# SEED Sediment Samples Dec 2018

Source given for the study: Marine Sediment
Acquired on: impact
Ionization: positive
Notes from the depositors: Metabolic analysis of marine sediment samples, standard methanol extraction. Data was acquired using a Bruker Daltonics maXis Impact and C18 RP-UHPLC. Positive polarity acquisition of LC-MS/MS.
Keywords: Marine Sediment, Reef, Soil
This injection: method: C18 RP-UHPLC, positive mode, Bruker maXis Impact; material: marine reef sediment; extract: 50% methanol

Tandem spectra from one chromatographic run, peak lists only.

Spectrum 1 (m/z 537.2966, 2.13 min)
311.1284,100
329.1390,46
491.2910,17
301.1432,15
265.1209,13
249.1574,12
312.1281,10
283.1352,10
330.1405,9
492.2885,6
302.1460,5
537.2930,4
250.1597,4
266.1252,4
284.1333,3

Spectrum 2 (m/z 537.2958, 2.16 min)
311.1281,100
329.1371,54
301.1418,23
265.1216,20
491.2892,20
283.1315,15
312.1309,10
492.2945,9
249.1572,9
330.1389,6
313.1346,6
537.2919,3
266.1283,3

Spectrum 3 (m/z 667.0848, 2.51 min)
622.0286,100
623.0322,13
540.0045,11
558.0277,4

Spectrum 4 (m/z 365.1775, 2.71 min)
347.1683,100
365.1774,45
348.1733,13
349.1674,5

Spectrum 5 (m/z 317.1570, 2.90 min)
317.1568,100
105.0321,3

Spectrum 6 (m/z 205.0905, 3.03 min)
145.0171,100
189.0437,66
163.0280,62
100.9909,59
161.0641,49
139.0517,38
119.0012,20
183.0761,19
126.0433,17
181.0373,16
117.0382,12
205.0913,10
143.0024,10
124.9896,7
113.0362,7
148.0559,6
187.0264,6
146.0211,6
161.0114,6
137.0101,5
91.0237,5
95.0265,3

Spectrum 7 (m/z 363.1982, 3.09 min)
361.1829,100
363.1981,79

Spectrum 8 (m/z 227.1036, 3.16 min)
145.0171,100
189.0428,80
163.0276,63
161.0646,55
207.0540,54
100.9910,43
183.0770,36
139.0507,35
205.0896,32
119.0016,22
227.1033,18
126.0436,16
148.0562,14
181.0371,13
143.0011,8
152.0591,7
187.0267,7
117.0383,7
171.0334,6
137.0141,5
124.9918,5
190.0457,5

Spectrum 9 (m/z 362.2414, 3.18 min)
362.2412,100

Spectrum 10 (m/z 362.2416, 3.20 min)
362.2415,100

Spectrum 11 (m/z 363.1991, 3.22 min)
363.1987,100
362.2404,31

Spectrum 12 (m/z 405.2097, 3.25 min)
405.2094,100
333.0715,1

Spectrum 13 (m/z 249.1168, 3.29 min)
189.0438,100
145.0172,98
233.0685,86
207.0541,73
163.0277,66
161.0647,61
227.1038,48
100.9908,41
183.0773,36
249.1174,31
119.0016,30
139.0519,29
205.0900,26
126.0442,16
181.0389,15
152.0579,10
190.0498,8
234.0723,7
143.0016,7
148.0558,6
124.9899,6
205.0355,5

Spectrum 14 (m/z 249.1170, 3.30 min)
189.0426,100
233.0683,69
163.0274,62
145.0170,61
207.0541,61
100.9908,37
161.0648,33
119.0006,29
249.1171,25
183.0771,23
139.0522,20
126.0445,18
205.0910,18
227.1018,15
181.0414,11
174.0726,10
159.0364,10
187.0305,9
152.0609,8
117.0390,7
196.0871,7
124.9912,7

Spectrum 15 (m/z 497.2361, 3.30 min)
495.2414,100
437.2369,22
497.2394,16
438.2408,4

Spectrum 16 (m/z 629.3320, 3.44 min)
629.3347,100
585.2794,44
569.3148,21
611.3184,17
586.2803,16
627.3231,7
612.3225,6
570.3231,4

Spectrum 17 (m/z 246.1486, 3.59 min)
237.1431,100
228.1381,78
246.1483,41
219.1345,19
215.1342,13
224.1396,11
174.1053,11
183.1093,11
166.0173,9
210.1331,9
165.0336,9
148.0059,9
201.1280,8
184.0268,6
109.0772,6
183.0452,6
151.0762,6
192.1148,5
201.0553,5
206.1300,5
229.1379,5
193.1199,4

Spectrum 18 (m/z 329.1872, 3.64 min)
89.0593,100
133.0853,30
177.1122,19
87.0478,8

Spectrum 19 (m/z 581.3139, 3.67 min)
581.3143,100
182.1554,3
210.1454,2
558.0189,2

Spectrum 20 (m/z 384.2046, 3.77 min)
384.2041,100
381.6982,10
133.0853,10
89.0603,10
177.1135,6
233.0703,5
144.0772,4
189.0430,4
207.0528,3
382.1996,3
251.0794,3
196.0848,2
359.6861,2
381.1912,2
145.0160,2
174.0731,2
278.1051,2
277.0994,2
199.0930,1
287.1422,1
337.6703,1
134.0899,1

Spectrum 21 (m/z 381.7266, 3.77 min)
89.0601,100
133.0853,98
233.0697,87
277.0975,75
207.0546,45
189.0446,43
177.1129,33
240.1112,31
278.0965,30
145.0170,30
359.1839,30
359.6813,30
251.0830,29
196.0843,27
218.1026,24
227.1039,24
315.1557,20
321.1141,19
234.0713,19
225.0652,18
174.0707,17
144.0782,17

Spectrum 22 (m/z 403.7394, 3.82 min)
89.0599,100
133.0854,90
233.0684,65
177.1123,55
277.0948,49
251.0792,28
381.1939,26
207.0535,26
189.0423,26
218.0970,25
262.1255,18
240.1110,18
221.1381,18
381.7007,15
144.0773,15
196.0865,15
145.0173,14
321.1215,13
174.0745,13
87.0459,12
163.0286,11
359.1858,11

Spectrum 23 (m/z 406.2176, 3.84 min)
406.2158,100
133.0858,14
89.0590,12
403.2124,6
403.7166,5
277.0990,5
233.0794,4
124.0812,4
207.0512,4
102.0694,3
404.2102,3

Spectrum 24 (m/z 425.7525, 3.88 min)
89.0601,100
133.0846,99
177.1121,59
403.2076,50
233.0709,49
144.0772,31
189.0430,25
277.0945,25
240.1092,24
251.0786,19
207.0549,19
174.0721,15
262.1227,15
196.0854,15
321.1247,15
161.0635,14
381.1942,13
284.1376,12
331.1715,12
145.0154,12
409.1708,11
365.1494,11

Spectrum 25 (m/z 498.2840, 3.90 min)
133.0850,100
89.0596,90
481.2646,76
349.1818,75
437.2328,70
493.2625,70
393.2097,67
449.2350,48
177.1104,44
405.2099,36
101.0605,32
305.1553,28
438.2409,28
361.1852,28
261.1283,24
394.2136,20
350.1835,16
145.0872,14
144.0758,13
317.1575,13
375.2053,12
482.2648,11

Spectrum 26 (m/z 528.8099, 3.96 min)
481.2631,100
133.0853,96
89.0596,95
525.2899,60
449.2327,46
349.1842,46
437.2344,45
393.2076,40
177.1092,36
305.1518,36
526.2905,34
506.2638,33
493.2594,33
472.2509,33
261.1315,30
233.0710,29
277.0946,27
469.2426,24
405.2052,20
251.0818,18
458.2219,18
469.7541,16

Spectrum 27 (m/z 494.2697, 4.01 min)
494.2696,100
133.0854,4
491.2610,3
89.0601,3
491.7624,3
177.1123,2
144.0772,2
492.2636,1
221.1375,1
166.0897,1

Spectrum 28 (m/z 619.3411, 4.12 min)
619.3403,100
540.0065,34
477.9888,13
558.0178,10
393.9707,8
475.9940,7
455.9889,6
616.3326,5
413.9756,5
133.0852,4
415.9705,4
331.9527,3
351.9604,3
616.8309,3
541.0101,2
289.9435,2
457.9821,2
525.2886,2
89.0598,2
481.2636,2
569.3107,2
617.3354,2

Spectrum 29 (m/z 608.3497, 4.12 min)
133.0853,100
89.0593,62
525.2848,33
569.3150,30
177.1115,29
437.2318,29
537.2902,27
581.3121,26
481.2634,24
393.2073,22
349.1842,19
482.2653,18
538.2957,13
567.3063,13
538.7938,12
405.2103,12
570.3185,11
144.0744,10
582.3164,10
305.1602,10
526.2972,9
87.0432,9

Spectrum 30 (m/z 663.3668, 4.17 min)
663.3667,100
660.3568,6
660.8596,4
133.0854,3
89.0598,2
525.2890,2
569.3150,2
661.3600,2
481.2607,2
437.2371,1
177.1123,1
613.3449,1
393.2098,1
625.3411,1
349.1823,1
657.3697,1
537.2905,1
581.3140,1
144.0772,1
570.3173,1
661.8647,1
493.2606,1

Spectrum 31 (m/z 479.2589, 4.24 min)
479.2576,100
477.2524,30
89.0603,12
133.0867,11
449.2368,10
177.1125,9
233.0690,8
437.2334,8
405.2079,7
189.0450,5
476.3124,5
393.2070,5
361.1832,4
277.0930,4

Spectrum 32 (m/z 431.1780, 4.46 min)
431.1779,100
124.9372,15
287.0628,12
185.1149,4
288.0658,1
425.1622,1

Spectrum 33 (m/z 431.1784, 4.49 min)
431.1781,100
124.9372,15
287.0635,15
185.1146,5
288.0666,2
429.1547,1

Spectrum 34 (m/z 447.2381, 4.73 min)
447.2389,100
215.1286,41
445.2826,12
139.0513,9
125.0965,9
429.1743,8

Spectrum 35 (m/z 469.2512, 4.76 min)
469.2515,100
215.1259,19
199.1310,4
97.1036,4
125.0963,4
216.1326,3
361.2100,3
449.2644,3
381.1969,3
259.1486,3
277.0898,3
273.1508,3

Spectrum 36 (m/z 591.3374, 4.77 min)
591.3349,100
199.1333,13
133.0857,4
588.3380,3
215.1262,3

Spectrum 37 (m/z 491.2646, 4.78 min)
491.2633,100
215.1253,13
197.1192,3
80.9485,3
303.1830,2
133.0863,2
89.0608,2
361.2014,2
489.2989,2
177.1120,2
258.1813,2
321.1285,2
277.0987,2

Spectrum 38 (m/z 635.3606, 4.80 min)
635.3611,100
633.4017,6
199.1336,5
632.3555,3
215.1272,2
303.1856,1
133.0828,1
177.1093,1
618.8502,1

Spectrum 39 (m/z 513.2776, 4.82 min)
513.2770,100
215.1266,20
133.0862,4
89.0614,4
99.0447,4

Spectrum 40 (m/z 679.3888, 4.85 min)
679.3881,100
199.1320,5
215.1276,5
133.0852,2
676.3859,2
545.1532,2
677.3751,2
533.1615,2
527.1475,1
259.1517,1
489.2076,1
177.1127,1
541.1868,1
589.1083,1
121.0753,1
125.0958,1

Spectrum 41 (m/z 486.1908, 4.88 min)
143.1055,100
149.0243,73
215.1284,67
483.7602,56

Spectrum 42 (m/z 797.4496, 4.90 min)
797.4496,100
795.4311,4
794.4918,2
793.4890,2

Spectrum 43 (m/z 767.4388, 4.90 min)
767.4392,100
199.1325,7
764.4456,3
215.1293,3
765.4329,3
200.1333,1
303.1883,1
133.0862,1
140.0678,1
411.2299,1

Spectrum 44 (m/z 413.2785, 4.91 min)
413.2767,100
261.1305,12
183.1361,3

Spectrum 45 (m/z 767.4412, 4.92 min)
767.4396,100
199.1323,13
215.1274,5
133.0848,5
200.1348,3
765.4324,2
764.4319,2
347.2071,2
216.1355,1
201.1393,1
259.1529,1

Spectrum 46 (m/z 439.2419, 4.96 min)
439.2405,100
199.1327,61
109.1004,13

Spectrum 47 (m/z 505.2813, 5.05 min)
505.2782,100
199.1323,39
502.2680,9
503.2799,7
177.1100,6
200.1375,5

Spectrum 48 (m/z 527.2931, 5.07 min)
527.2941,100
199.1322,24
277.1410,7
200.1373,4
501.2704,4

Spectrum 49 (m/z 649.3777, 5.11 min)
649.3751,100
213.1490,8
647.3674,4
121.0752,4
646.3577,4
229.1467,2

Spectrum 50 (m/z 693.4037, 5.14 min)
693.4025,100
213.1477,9
214.1507,3
691.3962,2
690.4058,1

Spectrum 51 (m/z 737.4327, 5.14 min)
737.4315,100
213.1481,6
735.4199,3
734.3943,2

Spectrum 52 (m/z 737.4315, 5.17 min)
737.4275,100
213.1474,12
735.4084,5
351.2061,5
413.1726,4
214.1514,2

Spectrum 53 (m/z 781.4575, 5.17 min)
781.4547,100
213.1478,9
779.4384,3
351.2026,2

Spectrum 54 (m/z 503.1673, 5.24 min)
467.1925,100
445.2096,61
157.1210,29
468.1990,28
485.2064,15
446.2140,12
423.2049,11
461.1727,11
501.2797,8
497.2031,7
132.9883,7
479.1893,6
441.2342,6

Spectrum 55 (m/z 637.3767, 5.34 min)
637.3776,100
635.3984,29
89.0586,4
134.0837,3
133.0841,3
226.9538,2

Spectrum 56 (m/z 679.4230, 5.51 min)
677.4072,100
679.4163,22
677.8676,9
205.0987,9
321.2447,6
293.1637,4
128.9536,4
676.4420,3
676.8602,3

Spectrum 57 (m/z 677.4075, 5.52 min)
677.4096,100
244.1596,5
205.0997,3
675.3958,3
674.8672,3
133.0859,3
674.3617,3

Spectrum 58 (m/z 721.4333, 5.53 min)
721.4395,100
205.0985,10
89.0608,6
215.1252,6
719.3856,6
199.1310,6
718.7338,6

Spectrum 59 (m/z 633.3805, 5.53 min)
633.3843,100
133.0851,4
365.2261,3
158.9597,3
89.0595,3

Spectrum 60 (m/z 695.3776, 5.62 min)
695.3802,100
693.4021,21
692.3927,8
215.1309,6
685.3812,4

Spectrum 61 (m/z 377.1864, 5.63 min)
377.1821,100
265.0796,16
171.0982,11
134.9792,9
217.0588,5
235.0708,4

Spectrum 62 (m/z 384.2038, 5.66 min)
149.0233,100
148.0389,24
166.0498,18
137.1318,14
284.1650,13
150.0257,9
165.0648,7
121.0274,6
105.0336,6
106.0365,5
81.0711,5
225.1080,4
95.0855,3
154.1596,3
167.0528,3
133.0277,3
314.0665,3
302.1739,2

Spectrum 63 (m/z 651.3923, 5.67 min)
651.3942,100
401.2199,11
402.2202,5
649.3878,2
274.2755,2
649.3578,2
89.0603,2
199.1350,2
649.8638,1
